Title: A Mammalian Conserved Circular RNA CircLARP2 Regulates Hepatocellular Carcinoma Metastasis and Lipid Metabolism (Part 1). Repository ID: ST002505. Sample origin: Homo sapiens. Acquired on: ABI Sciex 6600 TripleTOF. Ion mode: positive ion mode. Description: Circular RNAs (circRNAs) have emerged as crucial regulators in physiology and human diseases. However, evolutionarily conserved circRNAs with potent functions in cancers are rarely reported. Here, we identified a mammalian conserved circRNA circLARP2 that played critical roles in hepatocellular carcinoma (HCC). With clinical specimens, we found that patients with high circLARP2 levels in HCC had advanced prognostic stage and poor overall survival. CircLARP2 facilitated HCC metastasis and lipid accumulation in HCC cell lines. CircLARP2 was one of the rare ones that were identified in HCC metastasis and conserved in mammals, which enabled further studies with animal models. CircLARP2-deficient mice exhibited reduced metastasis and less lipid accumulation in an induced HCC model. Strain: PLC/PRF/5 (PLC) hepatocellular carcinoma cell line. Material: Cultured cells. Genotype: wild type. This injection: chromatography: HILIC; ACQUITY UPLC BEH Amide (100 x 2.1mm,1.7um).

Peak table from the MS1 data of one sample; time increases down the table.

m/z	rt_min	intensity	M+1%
610.848	4.80	1.7e4	17
666.753	4.80	1.6e4	-
512.873	4.80	1.5e4	-
764.733	4.80	1.3e4	21
668.754	4.80	9.1e3	16
862.710	4.80	9.0e3	27
960.688	4.80	7.8e3	26
486.835	4.80	5.5e3	-
1058.657	4.80	5.3e3	33
708.823	4.80	4.8e3	-
1158.639	4.80	4.0e3	30
1156.641	4.80	3.9e3	-
806.797	4.80	3.5e3	25
768.728	4.80	3.3e3	-
964.680	4.80	3.2e3	-
308.848	4.80	2.9e3	-
586.808	4.80	2.8e3	-
588.854	4.80	2.7e3	-
866.705	4.80	2.5e3	-
514.867	4.81	6.0e3	-
570.775	4.81	5.9e3	-
331.864	4.81	4.9e3	-
1062.660	4.81	2.9e3	-
920.748	4.82	2.0e4	-
922.745	4.82	1.8e4	-
512.868	4.82	1.7e4	-
1018.726	4.82	1.3e4	39
221.043	4.82	9.2e3	-
1116.699	4.82	5.4e3	72
1022.726	4.82	4.6e3	-
490.993	4.82	2.7e3	-
335.893	4.83	1.7e4	-
1173.759	4.83	2.9e3	-
723.811	4.83	2.8e3	-
337.888	4.83	2.3e3	-
140.936	4.84	4.5e3	-
728.794	4.85	1.0e4	20
979.801	4.85	9.3e3	-
787.827	4.85	8.9e3	-
826.770	4.85	8.7e3	29
825.772	4.85	7.2e3	-
921.754	4.85	6.4e3	-
924.746	4.85	6.1e3	23
1075.783	4.85	6.1e3	35
433.869	4.85	5.5e3	-
1178.741	4.85	5.2e3	40
1079.767	4.85	4.4e3	-
751.869	4.85	4.4e3	-
1175.762	4.85	4.0e3	48
1119.703	4.85	3.2e3	80
902.905	4.85	3.2e3	-
1034.863	4.85	2.8e3	-
904.903	4.85	2.7e3	48
1038.843	4.85	2.6e3	-
945.821	4.85	2.3e3	-
1049.257	4.85	2.2e3	-
72.080	4.87	1.8e4	5
137.942	4.87	1.6e4	-
551.916	4.87	1.6e4	34
413.025	4.87	1.4e4	21
879.830	4.87	1.4e4	33
649.897	4.87	1.3e4	-
118.086	4.87	1.3e4	-
804.931	4.87	1.1e4	45
544.981	4.87	1.1e4	23
449.005	4.87	1.1e4	-
608.974	4.87	8.1e3	25
977.805	4.87	7.9e3	35
119.048	4.87	7.6e3	-
838.908	4.87	5.7e3	26
845.846	4.87	5.4e3	-
797.994	4.87	4.8e3	32
940.860	4.87	3.8e3	-
1021.734	4.87	3.7e3	-
457.945	4.87	3.2e3	-
936.885	4.87	3.1e3	55
887.796	4.87	2.9e3	47
861.990	4.87	2.9e3	-
709.957	4.87	2.4e3	-
193.400	4.87	2.3e3	-
943.825	4.87	2.3e3	-
1036.860	4.87	2.2e3	-
744.917	4.88	1.1e4	34
883.811	4.88	8.9e3	45
593.868	4.88	7.5e3	-
234.194	4.88	6.4e3	-
981.790	4.88	5.5e3	73
394.923	4.88	5.0e3	-
294.975	4.88	4.8e3	-
183.081	4.88	4.7e3	-
136.521	4.88	4.1e3	-
331.859	4.88	4.0e3	-
707.962	4.88	3.8e3	-
700.017	4.88	3.4e3	-
844.885	4.88	3.1e3	-
550.958	4.88	2.7e3	-
632.049	4.88	2.4e3	-
494.903	4.88	2.3e3	-
431.871	4.89	1.5e4	-
650.904	4.89	1.4e4	-
123.044	4.89	1.2e4	-
434.863	4.89	1.0e4	-
651.896	4.89	9.0e3	-
548.955	4.89	7.4e3	-
574.995	4.89	6.8e3	44
727.797	4.89	6.4e3	-
533.843	4.89	5.4e3	-
534.838	4.89	5.1e3	-
1081.762	4.89	4.6e3	36
504.062	4.89	4.6e3	-
923.751	4.89	4.3e3	-
183.084	4.89	4.3e3	-
786.830	4.89	4.0e3	-
882.826	4.89	3.4e3	-
293.026	4.89	3.1e3	-
1177.745	4.89	3.1e3	-
980.808	4.89	3.0e3	-
261.987	4.89	3.0e3	-
808.913	4.89	2.8e3	59
527.198	4.89	2.8e3	-
514.975	4.89	2.7e3	-
942.867	4.89	2.7e3	-
568.055	4.89	2.6e3	-
868.921	4.89	2.5e3	-
257.195	4.89	2.4e3	-
944.833	4.89	2.4e3	-
280.867	4.89	2.4e3	-
703.988	4.89	2.3e3	-
706.949	4.90	7.5e3	-
846.859	4.90	3.7e3	-
708.957	4.90	3.6e3	-
197.994	4.90	3.3e3	-
799.988	4.90	2.8e3	-
429.881	4.90	2.4e3	-
624.879	4.90	2.4e3	-
493.897	4.91	1.1e4	-
234.190	4.91	8.1e3	-
260.993	4.91	6.1e3	-
279.110	4.91	4.0e3	-
91.053	4.91	3.5e3	-
358.962	4.91	3.5e3	-
1023.725	4.91	2.5e3	53
95.049	4.91	2.5e3	-
964.676	4.91	2.3e3	-
147.043	4.92	6.9e3	-
652.906	4.92	6.0e3	38
203.929	4.92	5.8e3	-
552.916	4.92	4.5e3	-
399.881	4.92	4.4e3	-
821.789	4.92	3.0e3	-
695.812	4.92	2.4e3	-
497.865	4.92	2.4e3	-
397.112	4.93	1.3e4	-
691.815	4.93	1.2e4	20
495.858	4.93	7.5e3	-
497.857	4.93	3.6e3	-
420.961	4.93	3.2e3	-
397.881	4.94	8.8e3	-
666.759	4.94	7.8e3	-
593.837	4.94	7.5e3	17
495.084	4.94	4.7e3	20
691.042	4.94	3.9e3	-
438.028	4.96	1.8e4	-
536.005	4.96	1.3e4	18
633.982	4.96	1.1e4	26
568.776	4.96	6.4e3	-
731.959	4.96	5.8e3	-
126.021	4.96	5.6e3	-
668.751	4.96	5.2e3	-
440.026	4.96	4.1e3	-
570.775	4.96	4.0e3	-
593.060	4.96	3.6e3	-
486.831	4.96	3.6e3	-
733.955	4.96	3.1e3	-
445.192	4.97	1.3e4	33
290.883	4.97	1.1e4	-
145.049	4.97	5.9e3	-
543.166	4.97	4.7e3	-
182.057	4.97	3.8e3	-
347.939	4.97	2.8e3	-
353.112	4.97	2.3e3	-
294.927	4.97	2.2e3	-
512.870	4.98	1.5e4	15
288.925	4.98	7.3e3	-
85.028	4.98	2.3e3	-
444.988	4.99	1.6e4	-
414.896	4.99	1.6e4	12
738.917	4.99	9.0e3	-
569.923	4.99	8.3e3	-
667.898	4.99	7.8e3	-
542.966	4.99	4.1e3	-
573.899	4.99	3.9e3	-
94.928	4.99	3.5e3	-
669.902	4.99	2.9e3	-
552.804	4.99	2.4e3	-
429.015	5.00	2.0e4	-
567.911	5.00	1.4e4	-
469.934	5.00	1.4e4	-
318.915	5.00	1.0e4	-
220.939	5.00	9.6e3	-
496.894	5.00	8.3e3	-
398.920	5.00	8.0e3	-
821.347	5.00	2.6e3	-
213.015	5.00	2.4e3	-
178.022	5.02	1.0e4	-
160.901	5.02	8.2e3	-
226.103	5.02	7.6e3	-
746.035	5.02	7.3e3	-
167.031	5.02	5.5e3	-
272.953	5.02	3.2e3	-
243.022	5.02	2.7e3	-
673.011	5.03	1.9e4	-
751.143	5.03	1.8e4	-
617.969	5.03	1.6e4	-
144.048	5.03	1.6e4	-
382.945	5.03	9.2e3	-
713.082	5.03	8.0e3	-
144.926	5.03	7.7e3	-
644.930	5.03	2.9e3	-
68.050	5.03	2.4e3	-
464.948	5.04	1.7e4	-
516.124	5.04	1.6e4	-
381.095	5.04	1.5e4	-
138.051	5.04	1.3e4	-
683.995	5.04	1.2e4	-
860.109	5.04	1.1e4	-
739.038	5.04	9.7e3	47
765.997	5.04	8.7e3	-
445.091	5.04	7.4e3	-
299.093	5.04	6.9e3	-
282.029	5.04	6.5e3	-
899.174	5.04	6.2e3	-
308.931	5.04	5.7e3	-
363.086	5.04	5.7e3	-
430.300	5.04	4.1e3	-
773.982	5.04	3.8e3	-
691.984	5.04	3.8e3	-
686.002	5.04	3.0e3	-
510.008	5.04	3.0e3	-
855.987	5.04	2.9e3	-
822.044	5.04	2.8e3	-
554.938	5.04	2.8e3	-
762.133	5.05	2.0e4	26
832.027	5.05	1.8e4	23
120.965	5.05	1.8e4	-
805.067	5.05	1.6e4	-
162.050	5.05	1.6e4	-
627.100	5.05	1.4e4	-
844.136	5.05	1.4e4	-
887.069	5.05	1.0e4	-
348.001	5.05	9.8e3	-
996.033	5.05	9.4e3	-
205.066	5.05	9.2e3	-
676.008	5.05	9.0e3	-
926.139	5.05	8.5e3	-
628.959	5.05	7.6e3	-
758.012	5.05	7.5e3	-
545.096	5.05	7.1e3	-
462.085	5.05	5.8e3	-
710.960	5.05	5.1e3	-
430.001	5.05	4.8e3	-
792.958	5.05	4.1e3	-
548.951	5.05	3.7e3	-
874.961	5.05	3.5e3	-
144.983	5.05	3.0e3	-
953.099	5.07	2.0e4	30
914.028	5.07	1.4e4	31
390.047	5.07	1.4e4	22
1035.096	5.07	1.1e4	37
1117.100	5.07	1.0e4	-
494.031	5.07	9.5e3	-
840.013	5.07	7.4e3	-
1004.020	5.07	7.3e3	-
922.019	5.07	6.6e3	-
1086.022	5.07	5.9e3	-
595.512	5.07	5.7e3	-
1078.038	5.07	5.6e3	-
267.107	5.07	5.3e3	-
636.507	5.07	4.5e3	-
323.034	5.07	3.1e3	-
308.045	5.07	2.6e3	-
620.965	5.08	1.3e4	-
940.991	5.08	1.3e4	25
1144.064	5.08	1.2e4	38
747.532	5.08	8.7e3	-
706.532	5.08	6.0e3	-
993.546	5.08	5.6e3	-
677.512	5.08	5.0e3	-
1198.546	5.08	4.4e3	-
964.517	5.08	2.9e3	-
344.981	5.08	2.6e3	-
292.956	5.09	1.9e4	-
702.972	5.09	1.5e4	-
911.539	5.09	1.0e4	-
870.540	5.09	9.4e3	62
829.535	5.09	9.3e3	29
788.532	5.09	9.0e3	-
1022.987	5.09	8.7e3	31
952.541	5.09	8.5e3	36
1034.539	5.09	6.8e3	38
1075.540	5.09	5.5e3	45
1104.998	5.09	5.0e3	39
933.005	5.09	4.8e3	-
636.053	5.09	4.7e3	-
810.002	5.09	4.5e3	-
1186.997	5.09	3.7e3	-
1015.506	5.09	2.3e3	-
256.979	5.10	7.6e3	-
1116.543	5.10	6.0e3	30
851.003	5.10	4.7e3	-
892.003	5.10	4.7e3	59
1157.544	5.10	4.0e3	-
885.069	5.10	3.6e3	-
974.507	5.10	2.3e3	-
639.062	5.11	4.7e3	-
721.071	5.11	4.7e3	-
420.987	5.11	4.2e3	-
584.988	5.11	3.8e3	-
803.073	5.11	3.8e3	-
475.060	5.11	3.1e3	-
539.966	5.11	2.9e3	-
442.001	5.12	1.9e4	-
195.994	5.12	1.6e4	-
1076.039	5.12	1.6e4	47
1158.046	5.12	1.1e4	37
408.958	5.12	3.0e3	-
800.018	5.12	2.3e3	-
590.990	5.12	2.2e3	-
852.015	5.14	2.0e4	-
836.520	5.14	1.9e4	26
959.527	5.14	1.8e4	18
934.017	5.14	1.4e4	25
918.528	5.14	1.4e4	61
754.520	5.14	1.4e4	-
1000.530	5.14	1.4e4	21
1016.024	5.14	1.2e4	-
1041.539	5.14	1.1e4	-
713.521	5.14	1.0e4	-
1082.530	5.14	1.0e4	31
360.000	5.14	9.7e3	-
1123.531	5.14	9.2e3	45
878.028	5.14	9.2e3	-
837.021	5.14	8.3e3	59
796.023	5.14	8.2e3	-
960.027	5.14	7.6e3	-
1164.533	5.14	7.6e3	40
1083.031	5.14	6.0e3	-
765.517	5.14	6.0e3	-
490.961	5.14	6.0e3	-
672.518	5.14	6.0e3	-
1042.035	5.14	5.9e3	-
806.512	5.14	5.9e3	-
929.517	5.14	5.8e3	-
1124.042	5.14	5.6e3	73
888.514	5.14	5.5e3	65
1180.028	5.14	5.0e3	-
1165.033	5.14	4.7e3	-
607.015	5.14	4.4e3	-
736.965	5.14	4.3e3	-
1134.523	5.14	3.7e3	-
446.043	5.14	3.3e3	-
572.957	5.14	3.3e3	-
104.672	5.14	2.6e3	-
186.418	5.15	7.5e3	-
1052.519	5.15	5.6e3	-
970.518	5.15	5.5e3	37
724.509	5.15	4.6e3	-
900.972	5.15	4.4e3	-
641.012	5.15	4.3e3	-
1099.022	5.15	3.1e3	-
848.505	5.15	2.7e3	-
1053.020	5.15	2.5e3	-
818.966	5.16	4.9e3	-
520.030	5.17	1.9e4	21
189.000	5.17	1.7e4	-
684.038	5.17	1.6e4	-
438.031	5.17	1.5e4	-
274.025	5.17	1.2e4	-
1199.038	5.17	1.1e4	-
679.512	5.17	1.1e4	-
766.038	5.17	1.1e4	-
595.150	5.17	9.8e3	-
1008.526	5.17	9.6e3	-
848.036	5.17	7.7e3	-
980.360	5.17	7.6e3	-
676.903	5.17	6.6e3	-
1092.031	5.17	5.9e3	27
1056.014	5.17	5.7e3	-
845.534	5.17	4.4e3	-
804.524	5.17	4.2e3	-
927.530	5.17	4.0e3	182
1012.048	5.17	3.5e3	-
1174.039	5.17	3.3e3	32
886.531	5.17	3.2e3	-
1167.370	5.17	3.2e3	-
1198.698	5.18	1.6e4	-
967.516	5.18	1.0e4	37
764.018	5.18	9.2e3	22
682.016	5.18	9.2e3	-
192.025	5.18	8.2e3	-
